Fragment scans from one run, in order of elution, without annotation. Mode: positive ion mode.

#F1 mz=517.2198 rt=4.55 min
{"peakList": {"89.0574": 0.07, "133.0789": 0.07, "135.0836": 0.06, "142.9398": 1.00, "144.9366": 0.07, "155.0961": 0.08, "159.0824": 0.06, "160.9489": 0.06, "301.1797": 0.05, "357.2658": 0.06, "378.8968": 0.06, "390.2159": 0.07, "397.2802": 0.15, "427.2340": 0.05, "447.2113": 0.06, "447.3018": 0.17, "472.9250": 0.06, "491.2552": 0.07, "497.3400": 0.07, "503.3842": 0.06, "507.8341": 0.08, "517.2205": 0.33}}

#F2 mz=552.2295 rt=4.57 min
{"peakList": {"89.0601": 0.18, "90.0675": 0.09, "109.0988": 0.13, "124.0866": 0.16, "177.1176": 0.13, "277.1081": 0.10, "366.0030": 0.10, "395.2267": 0.62, "413.2366": 0.54, "414.2409": 0.23, "431.2368": 0.19, "432.2565": 0.21, "493.1931": 0.39, "511.2074": 0.41, "512.2008": 0.09, "529.2150": 1.00, "530.2164": 0.31, "531.2067": 0.15, "532.2105": 0.10, "547.2147": 0.15, "548.2344": 0.14, "549.3693": 0.10}}

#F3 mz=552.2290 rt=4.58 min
{"peakList": {"89.0634": 0.09, "177.1132": 0.17, "210.1161": 0.09, "253.1109": 0.08, "353.1351": 0.08, "364.1828": 0.07, "395.2275": 0.41, "396.2325": 0.18, "413.2360": 0.58, "414.2438": 0.28, "431.2496": 0.28, "433.2650": 0.10, "439.1831": 0.08, "449.3962": 0.11, "493.2020": 0.24, "511.1979": 0.36, "529.2131": 1.00, "530.2158": 0.46, "536.6976": 0.08, "547.2251": 0.34, "548.2255": 0.15, "549.2900": 0.10}}

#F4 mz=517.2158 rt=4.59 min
{"peakList": {"109.0994": 0.06, "120.0830": 0.06, "133.0876": 0.06, "142.9378": 1.00, "143.0544": 0.06, "159.0817": 0.18, "161.1295": 0.07, "179.0452": 0.06, "213.1254": 0.07, "261.1953": 0.08, "285.0386": 0.08, "291.1728": 0.08, "295.0009": 0.07, "325.0315": 0.06, "327.0270": 0.07, "398.2697": 0.15, "413.2497": 0.07, "503.3664": 0.06, "514.2487": 0.07, "514.3600": 0.06, "514.7841": 0.06, "517.2234": 0.59}}

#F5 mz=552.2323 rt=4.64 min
{"peakList": {"85.0285": 0.06, "133.0856": 0.14, "173.9928": 0.06, "177.1179": 0.13, "319.1521": 0.08, "395.2303": 0.22, "396.2299": 0.26, "396.4459": 0.08, "413.2377": 0.18, "414.2423": 0.14, "431.2541": 0.12, "432.2583": 0.10, "455.1794": 0.07, "493.1970": 0.28, "511.2075": 0.25, "512.2020": 0.10, "526.0276": 0.08, "529.1566": 0.07, "529.2133": 1.00, "530.2178": 0.30, "531.2131": 0.10, "547.2235": 0.32}}

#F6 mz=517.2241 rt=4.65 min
{"peakList": {"80.0572": 0.08, "124.0801": 0.05, "125.0801": 0.06, "142.9391": 1.00, "144.0814": 0.06, "183.0977": 0.04, "209.0406": 0.04, "255.1212": 0.04, "264.1207": 0.04, "335.1046": 0.03, "335.9529": 0.05, "357.2899": 0.06, "397.2736": 0.10, "398.2753": 0.04, "419.1835": 0.04, "435.1917": 0.05, "441.2202": 0.04, "448.1885": 0.04, "473.2588": 0.04, "497.2456": 0.04, "505.9109": 0.04, "517.2215": 0.48}}

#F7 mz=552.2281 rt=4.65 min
{"peakList": {"89.0571": 0.09, "139.1196": 0.07, "223.1411": 0.08, "249.0751": 0.07, "254.1409": 0.07, "269.1175": 0.06, "329.8583": 0.09, "333.2440": 0.07, "395.2252": 0.24, "396.2321": 0.10, "413.2334": 0.29, "414.2356": 0.17, "417.1742": 0.06, "449.2528": 0.11, "493.1860": 0.15, "494.2003": 0.09, "511.2050": 0.38, "512.2073": 0.08, "529.1542": 0.07, "529.2066": 1.00, "530.2127": 0.40, "531.2048": 0.07}}

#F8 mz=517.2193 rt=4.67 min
{"peakList": {"121.1022": 0.09, "131.0812": 0.06, "142.9382": 1.00, "149.0739": 0.09, "159.1153": 0.08, "160.9505": 0.11, "186.1299": 0.11, "212.1294": 0.07, "257.2283": 0.06, "259.2026": 0.06, "297.0668": 0.06, "374.0761": 0.09, "381.0903": 0.06, "395.3003": 0.06, "397.2779": 0.11, "406.1292": 0.10, "407.1776": 0.08, "429.0109": 0.06, "437.2122": 0.06, "472.9903": 0.07, "508.8498": 0.07, "517.2183": 0.55}}

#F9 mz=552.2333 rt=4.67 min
{"peakList": {"257.9348": 0.07, "269.1137": 0.07, "357.2814": 0.08, "371.9252": 0.07, "395.2276": 0.44, "411.2196": 0.10, "413.2366": 0.27, "429.2343": 0.07, "431.2475": 0.29, "432.2476": 0.07, "449.2546": 0.17, "474.2967": 0.07, "493.1898": 0.32, "494.1974": 0.07, "495.1931": 0.07, "511.2044": 0.33, "512.2098": 0.08, "529.2158": 1.00, "530.1852": 0.11, "530.2262": 0.33, "531.2253": 0.09, "547.2220": 0.17}}

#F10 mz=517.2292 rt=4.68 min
{"peakList": {"102.0698": 0.16, "111.0666": 0.13, "121.0988": 0.09, "142.9392": 1.00, "144.9357": 0.11, "155.0836": 0.10, "160.9473": 0.13, "167.0359": 0.10, "180.1511": 0.11, "216.1104": 0.14, "249.1797": 0.10, "256.9663": 0.12, "319.1566": 0.09, "327.1393": 0.09, "341.7364": 0.10, "352.9986": 0.10, "400.1961": 0.10, "417.1298": 0.09, "445.2886": 0.09, "473.0762": 0.09, "495.5730": 0.11, "517.2250": 0.44}}

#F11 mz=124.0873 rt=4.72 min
{"peakList": {"96.9374": 0.07, "98.8689": 0.04, "106.0255": 0.05, "115.9676": 0.06, "124.0862": 1.00}}

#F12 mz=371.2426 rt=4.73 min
{"peakList": {"81.0700": 0.13, "95.0520": 0.16, "124.0765": 0.14, "141.0835": 0.11, "153.9553": 0.16, "159.0324": 0.11, "175.0545": 0.19, "177.1342": 0.13, "209.0794": 0.10, "227.9183": 0.10, "247.8882": 0.13, "247.9346": 0.12, "261.2632": 0.15, "315.1479": 0.12, "329.1986": 0.29, "330.6722": 0.16, "331.9419": 0.12, "343.2600": 0.12, "353.2529": 0.15, "355.2648": 0.13, "369.1929": 0.13, "371.2402": 1.00}}

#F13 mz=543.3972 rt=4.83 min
{"peakList": {"85.0633": 0.08, "99.0797": 0.14, "117.0907": 1.00, "118.0965": 0.26, "131.0525": 0.08, "175.1311": 0.52, "191.1231": 0.08, "219.1769": 0.08, "233.1749": 0.45, "234.1755": 0.14, "236.1744": 0.09, "237.1583": 0.08, "266.8247": 0.14, "309.2158": 0.09, "441.1078": 0.10, "448.2499": 0.10, "500.2086": 0.08, "502.4748": 0.16, "506.1910": 0.08, "541.2205": 0.12, "541.2734": 0.10, "541.3740": 0.21}}

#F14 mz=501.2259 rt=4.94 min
{"peakList": {"121.0510": 0.06, "127.1141": 0.05, "137.1427": 0.10, "142.9389": 1.00, "159.1204": 0.06, "187.0683": 0.06, "246.7688": 0.13, "251.1965": 0.06, "342.1228": 0.09, "344.3469": 0.10, "345.2427": 0.10, "352.1227": 0.09, "357.9203": 0.05, "363.1359": 0.04, "419.0208": 0.08, "426.2231": 0.07, "429.2725": 0.06, "439.1736": 0.07, "452.8644": 0.08, "455.1182": 0.09, "499.4160": 0.11, "501.2273": 0.16}}

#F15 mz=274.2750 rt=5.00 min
{"peakList": {"97.0979": 0.04, "106.0863": 0.05, "118.0514": 0.04, "170.1970": 0.10, "173.0236": 0.07, "208.1134": 0.07, "212.2353": 0.06, "228.8988": 0.05, "229.0564": 0.08, "235.1291": 0.06, "237.1825": 0.05, "237.7298": 0.05, "242.1819": 0.05, "256.2721": 0.05, "257.1542": 0.05, "259.1528": 0.05, "271.6977": 0.05, "274.2773": 1.00}}

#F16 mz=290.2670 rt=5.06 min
{"peakList": {"86.0613": 0.05, "88.0741": 0.03, "118.0881": 0.05, "123.1155": 0.03, "137.0016": 0.02, "143.1078": 0.04, "155.0667": 0.03, "166.1151": 0.04, "170.1548": 0.03, "183.1164": 0.05, "189.1035": 0.04, "236.9647": 0.05, "242.2529": 0.21, "243.2473": 0.05, "272.2686": 0.05, "288.2744": 0.03, "290.2708": 1.00}}

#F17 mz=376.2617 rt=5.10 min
{"peakList": {"101.0245": 0.05, "113.0921": 0.06, "125.0721": 0.04, "135.1165": 0.04, "151.1086": 0.06, "209.1310": 0.05, "222.9734": 0.06, "227.1978": 0.05, "240.9882": 0.04, "267.0978": 0.05, "275.1779": 0.10, "277.0728": 0.08, "292.2014": 0.09, "294.1968": 0.05, "296.3423": 0.04, "301.0463": 0.04, "302.1866": 0.19, "313.8261": 0.08, "358.2614": 0.05, "360.3065": 0.04, "374.2112": 0.07, "376.2628": 1.00}}

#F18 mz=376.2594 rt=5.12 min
{"peakList": {"122.1007": 0.08, "136.1071": 0.07, "173.1327": 0.07, "177.1321": 0.07, "191.1023": 0.06, "193.1479": 0.12, "205.0240": 0.11, "209.0194": 0.08, "209.1238": 0.06, "210.1357": 0.07, "212.9107": 0.05, "221.1507": 0.07, "239.1677": 0.10, "257.9781": 0.08, "275.1716": 0.06, "276.1796": 0.10, "302.1891": 0.12, "303.1871": 0.11, "316.2242": 0.05, "335.0594": 0.08, "356.2603": 0.09, "376.2600": 1.00}}

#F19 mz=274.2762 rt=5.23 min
{"peakList": {"84.0819": 0.03, "106.0886": 0.07, "143.0052": 0.03, "145.0931": 0.05, "145.1486": 0.02, "191.0318": 0.03, "195.0142": 0.03, "209.9677": 0.02, "231.0518": 0.03, "235.2114": 0.05, "243.8742": 0.02, "249.8651": 0.02, "256.2669": 0.04, "274.2775": 1.00}}

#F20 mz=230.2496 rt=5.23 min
{"peakList": {"81.0709": 0.06, "82.0643": 0.07, "121.0174": 0.06, "174.0704": 0.05, "176.9162": 0.08, "195.1471": 0.10, "212.2328": 0.08, "212.2489": 0.09, "230.2488": 1.00}}

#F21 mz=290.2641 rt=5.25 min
{"peakList": {"88.0764": 0.13, "133.1021": 0.12, "139.0735": 0.14, "141.0017": 0.14, "201.1845": 0.12, "211.2269": 0.11, "227.0036": 0.12, "228.2380": 0.16, "230.2133": 0.12, "242.2216": 0.10, "242.2491": 1.00, "249.1291": 0.11}}

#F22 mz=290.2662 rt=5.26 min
{"peakList": {"88.0729": 0.02, "104.0700": 0.02, "120.0667": 0.02, "122.0826": 0.01, "124.0737": 0.02, "129.0086": 0.02, "159.1054": 0.02, "228.2413": 0.02, "238.2175": 0.02, "242.2476": 0.20, "243.0279": 0.02, "243.2479": 0.03, "253.2336": 0.02, "271.2706": 0.02, "273.1972": 0.02, "290.2699": 1.00}}

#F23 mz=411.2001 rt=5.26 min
{"peakList": {"80.9464": 0.09, "121.1037": 0.07, "130.9993": 0.09, "149.1322": 0.15, "200.1376": 0.09, "205.0803": 0.08, "258.8939": 0.08, "265.1854": 0.08, "285.1149": 0.07, "349.1975": 0.12, "351.1765": 0.24, "354.2451": 0.06, "356.2449": 0.09, "369.1503": 0.06, "371.1524": 0.06, "387.1653": 0.10, "406.1731": 0.08, "409.1655": 0.07, "409.2220": 0.21, "409.3406": 0.07, "411.2030": 1.00}}

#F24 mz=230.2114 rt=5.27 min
{"peakList": {"127.0273": 0.05, "148.0850": 0.06, "184.2060": 0.04, "185.0842": 0.10, "195.1445": 0.07, "202.2177": 0.42, "203.1916": 0.06, "209.9044": 0.07, "211.1436": 0.05, "212.1272": 0.05, "212.1996": 0.20, "212.2364": 0.14, "212.9881": 0.05, "230.2127": 1.00}}

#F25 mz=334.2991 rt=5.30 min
{"peakList": {"119.0875": 0.05, "127.9922": 0.05, "149.1334": 0.06, "149.9444": 0.06, "169.0238": 0.09, "195.1771": 0.06, "197.2038": 0.10, "227.1996": 0.18, "228.0956": 0.06, "228.2299": 0.05, "233.1657": 0.08, "242.2503": 0.27, "243.2528": 0.12, "268.1354": 0.08, "269.1699": 0.06, "277.2271": 0.07, "280.2301": 0.07, "286.2717": 0.18, "314.2642": 0.06, "316.2817": 0.06, "332.3322": 0.06, "334.2981": 1.00}}

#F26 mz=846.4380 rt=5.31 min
{"peakList": {"117.0512": 0.05, "119.0860": 0.49, "120.0890": 0.11, "133.0908": 0.06, "135.0820": 0.39, "136.0847": 0.07, "281.1369": 0.23, "282.1405": 0.13, "310.6866": 0.07, "357.1605": 0.05, "415.1612": 0.08, "415.2111": 0.80, "416.2172": 0.39, "417.2054": 0.04, "432.2421": 0.42, "433.2377": 0.06, "437.1277": 0.07, "437.1952": 1.00, "438.1950": 0.08, "495.2651": 0.05, "588.2006": 0.05, "727.9180": 0.08}}

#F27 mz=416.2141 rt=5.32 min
{"peakList": {"81.0356": 0.02, "91.0526": 0.01, "95.0481": 0.01, "101.0624": 0.02, "104.0479": 0.03, "107.0852": 0.03, "111.0451": 0.02, "119.0858": 1.00, "120.0891": 0.13, "121.0875": 0.01, "129.0503": 0.03, "135.0799": 0.13, "136.0852": 0.02, "195.0367": 0.01, "249.0958": 0.02, "262.1413": 0.01, "281.1390": 0.03, "295.1252": 0.02, "389.1894": 0.01, "391.1636": 0.02, "409.1543": 0.02, "416.2138": 0.03}}

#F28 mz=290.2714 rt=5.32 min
{"peakList": {"106.0893": 0.04, "109.1020": 0.02, "122.0832": 0.03, "165.1111": 0.01, "191.9792": 0.01, "217.1162": 0.02, "222.0367": 0.01, "227.1992": 0.02, "242.2480": 0.28, "243.2565": 0.06, "249.0809": 0.01, "288.2497": 0.02, "290.2697": 1.00}}

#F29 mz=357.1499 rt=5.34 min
{"peakList": {"86.0987": 0.07, "92.0583": 0.11, "123.1174": 0.08, "124.9483": 0.06, "144.9934": 0.12, "146.1039": 0.07, "160.0307": 0.06, "189.0893": 0.05, "213.1261": 0.07, "220.9390": 0.07, "222.9830": 0.06, "236.1296": 0.06, "245.2082": 0.06, "286.2288": 0.07, "299.2230": 0.07, "311.1981": 0.05, "315.1793": 0.11, "330.9961": 0.08, "332.2001": 0.07, "333.1835": 0.06, "355.2372": 0.06, "357.1493": 1.00}}

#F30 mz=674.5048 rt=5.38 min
{"peakList": {"117.0935": 0.25, "131.0675": 0.17, "175.1260": 0.12, "177.1110": 0.10, "197.1357": 0.10, "233.1836": 0.12, "292.2091": 0.10, "321.1558": 0.09, "343.1342": 0.21, "351.1268": 0.11, "357.1543": 0.34, "358.1464": 0.11, "360.1458": 0.22, "376.1508": 0.10, "383.1970": 0.09, "425.3269": 0.13, "438.0554": 0.21, "455.0573": 0.09, "598.7318": 0.10, "657.4661": 0.30, "659.4830": 0.13, "674.5092": 1.00}}

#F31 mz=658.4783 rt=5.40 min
{"peakList": {"99.0731": 0.09, "115.0782": 0.11, "117.0897": 1.00, "118.0881": 0.09, "128.9494": 0.08, "133.0863": 0.09, "159.1333": 0.10, "173.1156": 0.13, "175.1335": 0.69, "233.1743": 0.36, "255.9839": 0.10, "257.0039": 0.09, "291.2157": 0.29, "343.1328": 0.37, "349.2596": 0.17, "357.1524": 0.28, "377.1810": 0.08, "407.3011": 0.09, "561.9866": 0.10, "655.3387": 0.16, "655.3773": 0.09, "658.4847": 0.25}}

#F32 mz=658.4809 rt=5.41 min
{"peakList": {"101.0974": 0.16, "117.0917": 1.00, "119.0869": 0.10, "135.1067": 0.08, "170.9643": 0.08, "175.1342": 0.90, "210.1184": 0.11, "228.1908": 0.08, "233.1783": 0.39, "251.0926": 0.09, "251.1758": 0.10, "280.1012": 0.09, "291.2150": 0.17, "302.2180": 0.09, "330.2228": 0.08, "343.1338": 0.09, "345.1458": 0.09, "349.2686": 0.11, "350.2656": 0.13, "357.1434": 0.09, "367.2433": 0.10, "407.2932": 0.14}}

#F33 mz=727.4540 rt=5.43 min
{"peakList": {"153.0513": 0.04, "337.2529": 0.04, "357.2756": 0.08, "357.2991": 0.06, "358.2789": 0.04, "359.2815": 0.04, "376.2906": 0.05, "386.8400": 0.05, "387.1531": 0.06, "397.2507": 0.04, "415.2823": 1.00, "416.2399": 0.06, "416.2821": 0.17, "433.2938": 0.20, "545.2637": 0.04, "569.3444": 0.04, "660.8726": 0.05, "685.4129": 0.05, "699.0759": 0.06, "704.2859": 0.04, "723.5000": 0.04, "725.3362": 0.06}}

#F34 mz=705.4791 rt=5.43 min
{"peakList": {"102.0518": 0.05, "145.1022": 0.06, "173.1285": 0.05, "175.1495": 0.07, "177.1276": 0.05, "190.1664": 0.05, "193.1239": 0.06, "201.1628": 0.10, "205.2009": 0.04, "225.0035": 0.04, "258.9911": 0.05, "260.8525": 0.08, "267.0776": 0.05, "289.2189": 0.04, "297.2589": 0.06, "339.2663": 0.15, "357.1511": 0.04, "357.2782": 1.00, "358.2097": 0.04, "358.2863": 0.29, "375.2859": 0.11, "655.1515": 0.07}}

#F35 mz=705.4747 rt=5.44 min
{"peakList": {"150.1327": 0.06, "161.1312": 0.13, "182.1281": 0.07, "189.1570": 0.07, "215.1803": 0.08, "216.1793": 0.06, "219.1124": 0.08, "221.1537": 0.14, "227.1879": 0.08, "250.1799": 0.07, "261.1822": 0.13, "329.2497": 0.06, "339.2628": 0.06, "357.1528": 0.11, "357.2784": 1.00, "358.2823": 0.20, "375.2968": 0.10, "423.1727": 0.08, "530.3525": 0.07, "539.2350": 0.06, "643.9933": 0.06, "703.3030": 0.07}}

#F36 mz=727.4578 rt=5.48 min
{"peakList": {"95.0845": 0.02, "131.0863": 0.02, "145.1020": 0.02, "332.9916": 0.02, "339.2394": 0.02, "357.2748": 0.04, "358.2820": 0.04, "393.2378": 0.02, "404.6843": 0.02, "410.3252": 0.03, "411.3197": 0.02, "415.2833": 1.00, "416.2851": 0.30, "417.2852": 0.04, "433.2909": 0.11, "434.2910": 0.05, "438.1721": 0.02, "532.8192": 0.02, "664.9370": 0.02, "665.3187": 0.03, "685.2647": 0.02, "724.2811": 0.02}}

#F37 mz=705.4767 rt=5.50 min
{"peakList": {"119.0863": 0.03, "135.1199": 0.05, "147.1176": 0.04, "149.1310": 0.03, "175.1501": 0.04, "189.1701": 0.03, "195.1360": 0.05, "201.1650": 0.06, "202.1661": 0.03, "215.1803": 0.09, "219.1757": 0.03, "221.1528": 0.04, "243.2148": 0.05, "261.1882": 0.05, "313.2426": 0.03, "339.2707": 0.13, "340.2667": 0.03, "357.2794": 1.00, "358.2822": 0.24, "359.2859": 0.07, "375.2878": 0.14, "376.2928": 0.06}}

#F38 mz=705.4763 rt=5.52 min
{"peakList": {"135.1144": 0.02, "149.1339": 0.08, "161.1247": 0.02, "167.1107": 0.05, "176.1408": 0.03, "189.1595": 0.05, "203.1461": 0.03, "215.1807": 0.05, "279.2423": 0.02, "321.2685": 0.05, "337.2532": 0.02, "339.2691": 0.08, "357.1480": 0.05, "357.2780": 1.00, "358.2812": 0.21, "359.2943": 0.04, "375.2918": 0.11, "376.2875": 0.03, "415.2854": 0.04, "610.3672": 0.02, "663.0543": 0.03, "678.0131": 0.03}}

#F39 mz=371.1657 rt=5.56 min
{"peakList": {"81.0288": 0.09, "81.0709": 0.08, "87.0452": 0.10, "91.0486": 0.08, "100.1141": 0.11, "131.0876": 0.06, "173.0753": 0.12, "243.1709": 0.08, "245.1875": 0.07, "250.9084": 0.08, "258.1729": 0.07, "281.2404": 0.09, "302.1078": 0.07, "312.0042": 0.06, "319.2029": 0.06, "328.2066": 0.13, "329.2083": 0.08, "338.9273": 0.06, "346.2187": 0.06, "347.2126": 0.08, "348.2103": 0.07, "371.1629": 1.00}}

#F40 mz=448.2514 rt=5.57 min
{"peakList": {"121.1022": 0.11, "122.0296": 0.11, "131.0856": 0.08, "132.0212": 0.08, "145.1068": 0.08, "159.1187": 0.13, "383.1531": 0.13, "385.1256": 0.08, "389.7927": 0.07, "401.1674": 0.09, "419.0912": 0.07, "419.1810": 0.11, "420.1807": 0.07, "423.1684": 0.09, "426.1442": 0.23, "428.1695": 0.15, "437.1848": 0.20, "438.1891": 0.10, "442.1450": 0.11, "442.1888": 0.11, "444.1512": 0.17, "448.2544": 1.00}}

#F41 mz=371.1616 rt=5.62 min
{"peakList": {"111.1166": 0.06, "123.1144": 0.05, "157.0297": 0.08, "174.0808": 0.05, "208.9634": 0.05, "215.1854": 0.10, "224.9623": 0.07, "253.9890": 0.08, "301.2177": 0.06, "329.2064": 0.05, "331.2223": 0.06, "338.1353": 0.08, "345.1975": 0.06, "346.2131": 0.11, "349.1247": 0.06, "354.3309": 0.06, "355.2222": 0.11, "369.1486": 0.05, "371.1584": 1.00}}

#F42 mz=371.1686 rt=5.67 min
{"peakList": {"119.0856": 0.50, "121.0651": 0.64, "125.0567": 0.79, "159.0121": 0.43, "205.1910": 0.55, "243.9398": 0.67, "247.9316": 0.45, "251.2395": 0.48, "253.1772": 0.52, "256.1269": 0.64, "261.2251": 0.52, "274.9487": 0.57, "287.8850": 0.59, "297.7414": 0.62, "319.7348": 0.59, "328.2064": 1.00, "328.2307": 0.64, "329.1985": 0.59, "337.9996": 0.52, "351.2081": 0.69, "351.3523": 0.76, "360.0084": 0.52}}

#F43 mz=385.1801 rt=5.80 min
{"peakList": {"89.0618": 0.10, "161.1376": 0.11, "165.0186": 0.10, "179.9434": 0.08, "203.1686": 0.07, "275.0212": 0.10, "292.2903": 0.06, "323.2278": 0.09, "328.9178": 0.08, "360.2255": 0.08, "369.2914": 0.09, "383.1598": 0.05, "385.1764": 1.00}}

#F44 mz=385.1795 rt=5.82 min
{"peakList": {"87.8672": 0.09, "151.0256": 0.05, "170.1096": 0.06, "180.1803": 0.05, "309.1828": 0.06, "361.2218": 0.06, "383.1621": 0.05, "383.2603": 0.05, "385.1791": 1.00}}

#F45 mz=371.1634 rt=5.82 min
{"peakList": {"133.0845": 0.06, "189.1644": 0.06, "247.9355": 0.04, "280.2242": 0.05, "293.2773": 0.04, "301.2873": 0.04, "307.9932": 0.06, "327.0742": 0.05, "339.0018": 0.06, "346.2130": 0.08, "369.2750": 0.05, "369.3615": 0.05, "371.1624": 1.00}}

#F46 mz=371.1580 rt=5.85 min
{"peakList": {"97.0979": 0.67, "109.1034": 0.46, "133.1008": 0.35, "145.1085": 0.38, "185.1247": 0.48, "186.0344": 0.65, "208.9214": 0.33, "237.0005": 0.40, "288.9807": 0.50, "299.1617": 0.79, "307.9388": 0.33, "327.9473": 0.67, "328.6807": 0.69, "329.7191": 0.58, "346.1789": 1.00, "354.0522": 0.54, "369.1953": 0.33, "369.2867": 0.44}}

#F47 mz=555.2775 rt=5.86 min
{"peakList": {"117.0803": 0.07, "123.0773": 0.06, "133.0838": 0.14, "149.1357": 0.07, "164.9840": 0.06, "177.1269": 0.13, "178.1278": 0.08, "204.0022": 0.08, "255.1861": 0.07, "280.1068": 0.06, "309.1935": 0.06, "318.7966": 0.06, "371.1622": 0.09, "401.1758": 0.07, "472.2082": 0.09, "495.2675": 0.26, "507.1695": 0.07, "507.3618": 0.06, "512.3209": 0.07, "551.8286": 0.08, "553.3123": 0.08, "555.2781": 1.00}}

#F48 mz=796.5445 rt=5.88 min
{"peakList": {"131.0844": 0.05, "157.1086": 0.08, "175.1237": 0.05, "177.1117": 0.05, "219.1766": 0.06, "242.2153": 0.07, "301.1853": 0.08, "303.1555": 0.08, "371.1569": 0.07, "399.1870": 0.05, "471.2046": 0.09, "475.8795": 0.06, "543.2892": 0.06, "572.5430": 0.07, "619.3021": 0.08, "628.3564": 0.07, "669.3063": 0.06, "733.3465": 0.07, "787.4326": 0.06, "791.8192": 0.08, "793.4297": 0.05, "796.5452": 1.00}}

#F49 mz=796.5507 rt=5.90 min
{"peakList": {"81.0688": 0.03, "89.0593": 0.03, "133.0869": 0.03, "167.1084": 0.03, "175.1150": 0.04, "323.8611": 0.04, "379.2023": 0.03, "385.1905": 0.04, "415.8868": 0.03, "437.1973": 0.04, "479.8930": 0.03, "545.2776": 0.03, "595.6802": 0.03, "716.2033": 0.04, "716.5352": 0.03, "722.3549": 0.05, "731.3071": 0.08, "757.0305": 0.03, "793.4721": 0.04, "793.5818": 0.05, "794.5341": 0.03, "796.5505": 1.00}}

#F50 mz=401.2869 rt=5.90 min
{"peakList": {"81.0332": 0.05, "121.1025": 0.09, "131.0835": 0.07, "133.9694": 0.13, "150.0229": 0.07, "163.1433": 0.09, "279.2085": 0.05, "293.1839": 0.08, "324.2877": 0.08, "356.9913": 0.07, "397.4616": 0.06, "399.2744": 0.07, "401.2874": 1.00}}

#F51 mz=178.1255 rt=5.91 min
{"peakList": {"74.9309": 0.08, "119.0503": 0.44, "159.0073": 0.05, "172.9555": 0.05, "178.1232": 1.00}}

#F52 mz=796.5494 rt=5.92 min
{"peakList": {"156.1433": 0.03, "165.0842": 0.03, "197.1338": 0.04, "329.1635": 0.03, "354.8184": 0.03, "431.2743": 0.03, "439.2029": 0.03, "445.2094": 0.03, "451.2047": 0.03, "454.2940": 0.05, "493.2607": 0.03, "507.8277": 0.05, "513.2883": 0.03, "519.1006": 0.03, "614.3423": 0.04, "621.7094": 0.03, "635.2104": 0.03, "715.9880": 0.03, "792.5800": 0.06, "793.5722": 0.06, "794.0666": 0.04, "796.5491": 1.00}}

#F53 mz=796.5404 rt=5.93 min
{"peakList": {"89.0588": 0.04, "117.0896": 0.04, "119.0870": 0.04, "133.0855": 0.07, "151.1491": 0.04, "171.0183": 0.04, "184.0813": 0.05, "185.9734": 0.04, "205.1426": 0.04, "231.1200": 0.04, "423.1280": 0.04, "435.2001": 0.05, "437.1101": 0.04, "483.2778": 0.04, "544.0817": 0.05, "716.9946": 0.05, "788.7567": 0.05, "792.5832": 0.09, "793.4598": 0.05, "793.5622": 0.07, "794.5456": 0.04, "796.5491": 1.00}}

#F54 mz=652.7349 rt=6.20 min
{"peakList": {"80.0553": 0.29, "85.1024": 0.37, "87.0449": 0.25, "89.0614": 0.70, "121.0635": 0.21, "127.1456": 0.22, "133.0858": 0.54, "155.1045": 0.16, "177.1124": 0.62, "188.1045": 0.29, "199.1231": 0.20, "210.1215": 0.23, "221.1397": 0.19, "247.2070": 0.54, "287.1717": 0.19, "335.2592": 0.19, "367.8742": 0.16, "451.2291": 0.24, "645.7439": 0.27, "650.7531": 0.18, "651.0868": 0.41, "652.7310": 1.00}}

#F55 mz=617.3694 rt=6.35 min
{"peakList": {"89.0612": 0.17, "133.0858": 0.17, "177.1136": 0.12, "243.9406": 0.08, "245.9362": 0.15, "246.9220": 0.08, "247.9332": 0.08, "267.9413": 0.08, "269.9382": 0.07, "287.9478": 0.09, "289.9425": 0.11, "331.9538": 0.17, "393.9686": 0.17, "413.9767": 0.08, "455.9897": 0.11, "475.9929": 0.11, "477.9877": 0.10, "540.0038": 0.31, "558.0154": 0.14, "614.8932": 0.28, "615.3958": 0.23, "617.3710": 1.00}}

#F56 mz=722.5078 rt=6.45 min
{"peakList": {"85.1027": 0.06, "87.0410": 0.07, "89.0607": 0.10, "121.0635": 0.06, "133.0894": 0.09, "159.1167": 0.07, "177.1141": 0.17, "247.2059": 0.21, "265.1621": 0.06, "291.2334": 0.19, "340.2231": 0.07, "483.3118": 0.08, "485.2860": 0.15, "523.3272": 0.07, "545.3047": 0.10, "546.3198": 0.06, "605.3286": 0.14, "643.3687": 0.07, "665.3517": 0.29, "705.4730": 0.13, "706.4789": 0.08, "722.5095": 1.00}}

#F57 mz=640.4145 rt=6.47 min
{"peakList": {"89.0603": 0.05, "121.1023": 0.04, "133.0849": 0.06, "147.0821": 0.03, "168.9897": 0.03, "199.1271": 0.03, "243.1254": 0.04, "375.2019": 0.03, "391.1848": 0.03, "399.2523": 0.03, "459.2704": 0.05, "513.2692": 0.03, "519.2474": 0.03, "519.2952": 0.09, "553.3000": 0.08, "579.3137": 0.11, "636.9102": 0.03, "637.3562": 0.16, "637.9031": 0.03, "638.3508": 0.04, "638.3828": 0.05, "640.4122": 1.00}}

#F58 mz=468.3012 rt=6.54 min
{"peakList": {"85.1023": 0.05, "89.0597": 0.30, "133.0855": 0.17, "144.0793": 0.04, "166.0906": 0.05, "177.1133": 0.10, "188.1039": 0.07, "210.1196": 0.06, "221.1495": 0.04, "232.1289": 0.03, "254.1416": 0.08, "257.2475": 0.04, "351.1998": 0.03, "373.2146": 0.07, "373.7242": 0.03, "399.2755": 0.03, "457.3135": 0.06, "457.8031": 0.07, "458.3133": 0.04, "465.8273": 0.07, "466.2880": 0.07, "468.2997": 1.00}}

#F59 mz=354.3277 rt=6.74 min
{"peakList": {"75.0289": 0.38, "83.0868": 0.41, "85.0515": 0.49, "93.0354": 0.37, "95.0824": 0.35, "99.1180": 0.40, "111.0480": 0.32, "111.1196": 0.67, "129.0743": 0.37, "135.0721": 0.52, "142.1134": 0.29, "145.1085": 0.39, "163.1470": 0.74, "194.0531": 0.27, "237.1351": 0.27, "262.9035": 0.27, "267.2506": 0.27, "295.2251": 0.49, "331.3011": 1.00, "344.1109": 0.33, "349.2957": 0.30, "354.3259": 0.46}}

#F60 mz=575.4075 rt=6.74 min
{"peakList": {"81.0717": 0.08, "91.0519": 0.06, "102.0686": 0.05, "123.1150": 0.09, "133.0878": 0.11, "146.1082": 0.06, "155.0977": 0.05, "169.1496": 0.06, "177.1164": 0.10, "178.1188": 0.11, "298.1668": 0.05, "374.2678": 0.06, "439.3050": 0.07, "442.8947": 0.05, "497.3563": 0.05, "507.2924": 0.05, "514.1603": 0.07, "524.3732": 0.06, "537.2464": 0.05, "551.9878": 0.05, "573.7783": 0.06, "575.4121": 1.00}}

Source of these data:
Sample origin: Homo sapiens
MS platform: maXis impact HD
Material: stool (fecal swab)
Extract: 90% ethanol-water
Method: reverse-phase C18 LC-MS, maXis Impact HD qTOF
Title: American Gut Phase 1 - Metabolomics
Tags: human, stool, fecal, metabolome
MassIVE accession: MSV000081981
